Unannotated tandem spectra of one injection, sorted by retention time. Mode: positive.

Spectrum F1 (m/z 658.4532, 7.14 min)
++++, above 60% of base peak at m/z 391.2118 / 317.1387 / 289.1436 / 215.0704.
+++, 25-60% at m/z 363.2169 / 261.0760 / 243.0654 / 233.0811 / 187.0755.
++, 5-25% at m/z 392.2153 / 381.1546 / 364.2203 / 363.1439 / 335.1492 / 325.0920 / 318.1420 / 307.1542 / 307.0816 / 290.1470 / 289.0709 / 279.0866 / 275.1280 / 263.0917 / 261.1487 / 235.0967 / 234.0845 / 219.0655 / 217.0862 / 216.0739 / 205.0861 / 191.0704 / 189.0911 / 175.0755 / 173.0599 / 159.0806 / 127.0391.

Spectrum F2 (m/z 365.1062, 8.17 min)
++++, above 60% of base peak at m/z 365.1060.
++, 5-25% at m/z 184.0737 / 151.0967 / 89.0599.
+, below 5% at m/z 277.7349 / 178.9538 / 106.0769 / 90.9768 / 86.0965 / 57.0704.

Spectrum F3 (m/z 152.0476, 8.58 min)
++++, above 60% of base peak at m/z 128.0195.
+++, 25-60% at m/z 130.0171 / 100.0245.
++, 5-25% at m/z 152.0475 / 146.0301 / 129.0200 / 118.0350 / 112.0065 / 111.9686 / 110.0089 / 107.0009 / 105.0035 / 102.0220 / 101.0252 / 90.9478 / 86.9929 / 83.0150 / 82.0140 / 68.9826 / 59.0735.
+, below 5% at m/z 134.0606 / 130.9669 / 130.0237 / 129.9790 / 124.0760 / 107.9597 / 93.0701 / 89.0599 / 88.9904 / 87.9939 / 84.0116 / 72.0813 / 70.9801 / 70.9421 / 58.0657 / 55.9349.

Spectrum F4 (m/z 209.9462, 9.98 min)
++++, above 60% of base peak at m/z 149.0599.
+++, 25-60% at m/z 105.0337.
+, below 5% at m/z 203.9384 / 192.1021 / 185.9278 / 151.0391 / 95.0495 / 87.0442 / 64.0163 / 59.0497.

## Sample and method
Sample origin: Mus musculus
Acquired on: Q Exactive
This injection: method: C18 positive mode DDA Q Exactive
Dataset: Maternal Infant Mouse Antibiotics
